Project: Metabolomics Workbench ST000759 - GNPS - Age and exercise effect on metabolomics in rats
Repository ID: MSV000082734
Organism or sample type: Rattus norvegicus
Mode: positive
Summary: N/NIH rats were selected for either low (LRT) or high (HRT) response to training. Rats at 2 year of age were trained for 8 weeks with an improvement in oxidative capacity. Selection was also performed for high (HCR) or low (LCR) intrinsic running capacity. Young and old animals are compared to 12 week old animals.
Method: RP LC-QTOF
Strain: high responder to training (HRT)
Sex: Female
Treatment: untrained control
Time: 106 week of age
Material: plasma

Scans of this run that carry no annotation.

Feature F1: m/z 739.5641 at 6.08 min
- strong, above 10% of base peak: 556.5056, 680.4952, 739.5667
- weak, below 10%: 598.4822, 732.5547

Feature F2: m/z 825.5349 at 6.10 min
- strong, above 10% of base peak: 478.3283, 825.5386
- weak, below 10%: 184.0722, 186.0761, 367.1980, 533.2919, 550.3254, 569.3019, 623.4799, 623.5072, 661.4227, 697.4151, 767.5742, 785.4341, 785.4470, 806.5610, 807.5511, 809.5679, 820.5167, 822.8867

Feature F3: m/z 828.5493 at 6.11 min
- strong, above 10% of base peak: 645.4827, 769.4742, 828.5464
- weak, below 10%: 146.9815, 623.4975

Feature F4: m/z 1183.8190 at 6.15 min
- strong, above 10% of base peak: 780.5490, 804.5438, 806.5648, 1183.8260
- weak, below 10%: 184.0744, 550.3306, 621.4954, 717.5799, 718.5912, 719.5930, 721.4769, 733.5582, 739.5707, 739.6050, 745.4734, 754.5043, 755.5140, 755.5441, 756.5454, 758.5309, 758.5737, 759.5579, 781.5168, 781.5600, 782.5635, 783.5607, 795.5807, 805.5350, 805.5597, 805.5895, 807.5599, 807.5961, 808.5482, 828.5499, 829.5590, 833.5552

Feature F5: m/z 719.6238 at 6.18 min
- strong, above 10% of base peak: 184.0738, 185.0767, 186.0782
- weak, below 10%: 86.0980, 125.0005, 701.5834, 717.3002

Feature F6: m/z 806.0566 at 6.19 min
- strong, above 10% of base peak: 184.0735, 622.4849, 746.4797
- weak, below 10%: 86.0975, 125.0005, 146.9828, 490.2354, 496.3423, 550.3298, 600.5051, 621.4921, 623.4934, 645.4871, 718.5880, 745.4722, 782.5555, 782.5800, 783.5715, 784.5610, 803.9885, 804.0296, 804.5338, 806.0453

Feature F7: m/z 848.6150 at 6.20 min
- strong, above 10% of base peak: 184.0741, 761.5776, 848.6085
- weak, below 10%: 185.0753, 186.0827, 219.1736, 553.3360, 580.5275, 623.5035, 624.4922, 624.5176, 717.5833, 759.5598, 760.5693, 771.5034, 780.5505, 788.5676, 831.5430, 845.9354

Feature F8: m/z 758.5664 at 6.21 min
- strong, above 10% of base peak: 184.0720, 758.5615
- weak, below 10%: 86.0975, 124.9996, 166.0622, 184.8581, 184.9655, 185.0630, 185.1674, 478.3259, 496.3372, 502.3266, 575.5006, 756.1476

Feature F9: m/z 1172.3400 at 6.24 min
- strong, above 10% of base peak: 721.4664, 758.5598, 780.5411, 781.5430, 782.5635, 804.5453, 1172.3274
- weak, below 10%: 184.0738, 621.4731, 621.5027, 745.4740, 759.5620, 783.5518, 783.5884, 792.5993, 793.5584, 793.6069, 796.6097, 805.5358, 805.5576, 805.5707, 806.5490, 828.5421

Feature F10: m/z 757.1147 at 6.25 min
- strong, above 10% of base peak: 184.0747
- weak, below 10%: 125.0067, 185.0777

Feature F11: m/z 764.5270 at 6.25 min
- strong, above 10% of base peak: 579.5319, 623.4987, 764.5314
- weak, below 10%: 184.0728, 327.2894, 340.2822, 575.4943

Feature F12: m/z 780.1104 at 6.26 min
- strong, above 10% of base peak: 184.0736, 579.5343, 597.4877, 721.4750, 758.5675, 759.5651, 760.5731
- weak, below 10%: 125.0018, 146.9834, 166.0635, 185.0754, 186.0764, 502.3366, 575.5017

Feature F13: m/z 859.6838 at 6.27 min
- strong, above 10% of base peak: 184.0730, 758.5651
- weak, below 10%: 185.0769, 759.5725, 760.5709, 859.6967

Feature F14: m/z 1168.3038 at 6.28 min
- strong, above 10% of base peak: 758.5699, 759.5654, 1168.3114
- weak, below 10%: 184.0732, 502.3249, 760.5728, 760.6095, 761.5583, 761.5822, 782.5747, 782.5983, 783.5483, 783.5712, 783.5986, 784.5399, 784.5796, 785.5898, 786.5737, 786.6075, 789.5271, 796.5089, 797.5018, 1100.7332

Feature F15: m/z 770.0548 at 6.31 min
- strong, above 10% of base peak: 184.0733, 580.5350, 597.4824, 721.4748, 722.4814, 758.5662, 759.5692, 770.0540
- weak, below 10%: 146.9809, 185.0777, 478.3290, 502.3226, 503.3321, 575.5023, 576.5067, 579.5338, 581.5346, 598.4891, 752.5485, 760.5757

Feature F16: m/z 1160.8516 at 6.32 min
- strong, above 10% of base peak: 184.0739, 721.4695, 758.5685, 759.5707, 780.5469, 781.5510, 782.5577, 783.5559, 784.5730, 804.5455, 805.5516
- weak, below 10%: 185.0737, 502.3289, 503.3298, 597.4845, 598.4698, 621.4852, 721.5592, 722.4802, 732.5578, 746.4692, 746.5505, 755.5259, 756.5524, 760.5971, 770.5664, 782.5947, 783.5833, 783.6160, 785.5710, 806.5239, 806.5599, 808.5768, 809.5618, 809.5934, 831.5607

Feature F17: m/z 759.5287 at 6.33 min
- strong, above 10% of base peak: 184.0732, 185.0760, 757.1462
- weak, below 10%: 86.0981, 125.0008, 496.3407, 497.3438, 576.5046

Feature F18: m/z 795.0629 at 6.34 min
- strong, above 10% of base peak: 184.0729, 576.5031, 579.5348, 721.4682, 758.5652, 759.5686, 771.4808, 780.5469, 781.5500, 782.5569, 783.5675, 784.5760, 785.5851, 786.5848, 795.0607
- weak, below 10%: 185.0757, 502.3391, 526.3278, 597.4924, 598.4953, 605.5520, 621.4776, 622.4832, 623.4882, 624.5101, 647.4852, 647.5153, 745.4940, 746.4890, 747.4681, 778.5521, 782.5884, 784.6096, 787.5787, 787.6080, 788.5819

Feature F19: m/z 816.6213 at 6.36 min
- strong, above 10% of base peak: 184.0735, 758.5661, 816.6162

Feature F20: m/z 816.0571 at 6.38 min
- strong, above 10% of base peak: 184.0741, 758.5576, 806.5706, 816.0566
- weak, below 10%: 162.9532, 343.2002, 478.3270, 478.3571, 502.3247, 504.3396, 505.3488, 526.3156, 526.3447, 552.3394, 553.3516, 601.5161, 602.5459, 625.5038, 626.5127, 674.9410, 758.5939, 782.5786, 785.5908, 796.5253, 806.5384, 806.6099, 808.5783, 808.6075, 809.5782

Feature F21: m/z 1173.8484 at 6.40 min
- strong, above 10% of base peak: 746.5651, 758.5676, 759.5741, 780.5465, 781.5545, 782.5608, 783.5672, 784.5811, 804.5373, 806.5609, 807.5665, 808.5810, 831.5715, 1173.8361
- weak, below 10%: 184.0731, 597.4648, 597.4842, 598.4871, 722.4740, 747.5418, 759.5389, 768.5587, 785.5532, 785.5835, 796.5831, 804.5697, 805.5421, 805.5813, 809.5605, 809.5896, 830.5527, 830.5776, 842.5692, 1156.7271, 1159.7292, 1170.0646

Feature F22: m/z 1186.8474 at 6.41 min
- strong, above 10% of base peak: 758.5652, 780.5421, 781.5536, 784.5842, 785.5849, 806.5592, 807.5630, 808.5782, 809.5825, 830.5744, 831.5656, 1186.8511
- weak, below 10%: 184.0737, 623.4902, 624.5093, 721.4724, 746.5721, 747.4773, 747.5655, 759.5731, 760.5874, 768.5665, 771.5510, 782.5572, 782.5777, 783.5554, 785.6159, 786.5883, 796.5780, 804.5362, 804.5610, 805.5505, 818.5687, 820.5885, 830.5466, 834.6036

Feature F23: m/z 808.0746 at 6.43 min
- strong, above 10% of base peak: 184.0735
- weak, below 10%: 125.0003, 185.0764, 524.3721, 623.4955, 624.5031, 647.4869, 747.4856, 748.4955, 772.4890, 784.5833, 785.5822, 805.9780, 806.0126, 806.5681, 808.0745

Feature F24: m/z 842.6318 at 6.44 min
- strong, above 10% of base peak: 184.0733, 784.5825, 842.6319
- weak, below 10%: 659.4993, 783.4891

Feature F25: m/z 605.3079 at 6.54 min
- strong, above 10% of base peak: 575.3043, 605.3143
- weak, below 10%: 117.0105, 285.2190, 285.2475, 291.1178, 343.1325, 347.1746, 403.2382, 429.3773, 441.2838, 441.2989, 445.3643, 575.3445, 588.4732

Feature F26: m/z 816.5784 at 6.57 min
- strong, above 10% of base peak: 184.0733, 758.5651, 816.5876
- weak, below 10%: 756.5598, 757.5221, 808.5782, 810.6043

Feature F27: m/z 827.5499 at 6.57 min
- strong, above 10% of base peak: 184.0727, 768.5789, 769.5869
- weak, below 10%: 185.0757, 437.3434, 506.3424, 506.3692, 524.3154, 528.3460, 543.3437, 552.3326, 625.5028, 676.4457, 740.5552, 756.5419, 768.4738, 797.5602, 798.6060, 806.5722, 808.5676, 808.5879, 810.5804, 818.5566, 818.5798, 819.5857, 822.6188, 823.6251, 824.6160

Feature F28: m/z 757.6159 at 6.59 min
- strong, above 10% of base peak: 184.0727, 574.4843, 698.4777, 757.6076
- weak, below 10%: 125.0003, 146.9821, 551.5026, 552.5038, 573.4870, 616.5316, 697.4694, 734.5713, 739.6064, 755.1202

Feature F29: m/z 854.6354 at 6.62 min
- strong, above 10% of base peak: 184.0729, 796.5795, 854.6312
- weak, below 10%: 671.4919, 756.5399, 767.5738, 772.5329, 795.4985

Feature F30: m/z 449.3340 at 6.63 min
- strong, above 10% of base peak: 59.0636, 449.3387
- weak, below 10%: 58.8873, 179.1810, 350.3416

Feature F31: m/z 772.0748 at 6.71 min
- strong, above 10% of base peak: 184.0721, 723.4854, 724.4978, 760.5789, 761.5834, 772.0663
- weak, below 10%: 86.0982, 146.9810, 185.0746, 467.2737, 504.3374, 504.3594, 577.5140, 578.5201, 599.4982, 600.5008, 723.5234

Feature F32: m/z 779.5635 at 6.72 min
- strong, above 10% of base peak: 478.3320, 504.3442, 779.5569
- weak, below 10%: 184.0724, 419.2516, 478.2663, 491.3155, 504.2889, 523.3304, 577.5217, 578.5251, 607.5629, 610.5242, 638.4340, 638.5312, 638.5555, 651.4236, 666.2878, 720.5500, 739.4323, 739.4662, 744.6251, 760.5739, 760.5987, 761.5771

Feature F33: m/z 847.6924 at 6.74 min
- strong, above 10% of base peak: 184.0732, 760.5808
- weak, below 10%: 835.5972, 847.6848

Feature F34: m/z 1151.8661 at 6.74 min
- strong, above 10% of base peak: 184.0713, 760.5814, 761.5829, 782.5624, 783.5670, 1151.8628
- weak, below 10%: 599.4949, 723.4740, 723.4968, 786.6105, 787.6143, 810.6073

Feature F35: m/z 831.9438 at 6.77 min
- strong, above 10% of base peak: 184.0729, 810.5931, 811.5980, 812.6030
- weak, below 10%: 185.0755, 649.5099, 773.4984

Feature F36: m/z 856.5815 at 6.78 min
- strong, above 10% of base peak: 673.5128, 797.5026, 856.5776
- weak, below 10%: 651.5299, 798.5928

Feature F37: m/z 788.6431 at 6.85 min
- strong, above 10% of base peak: 184.0731, 185.0762, 186.0783, 786.0893
- weak, below 10%: 86.0980, 125.0005

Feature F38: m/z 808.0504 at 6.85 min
- strong, above 10% of base peak: 184.0732, 786.5989, 787.5982, 788.6043
- weak, below 10%: 185.0759, 186.0765, 625.5231, 749.5029

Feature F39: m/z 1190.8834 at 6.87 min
- strong, above 10% of base peak: 786.5939, 787.6009, 808.5780, 809.5841, 1190.8776
- weak, below 10%: 184.0740, 625.5159, 749.4988, 750.5108, 760.5891, 801.6049, 810.5610, 810.6055

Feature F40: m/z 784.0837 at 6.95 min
- strong, above 10% of base peak: 184.0727, 185.0757
- weak, below 10%: 86.0971, 125.0012, 166.0599, 597.4746, 600.5037, 628.5353, 721.4521, 724.4843, 758.5481, 758.5717, 759.5815, 760.5670, 761.5813, 763.5759, 764.6030, 764.6186, 775.6012, 780.5180, 780.5485, 781.5436, 782.5762
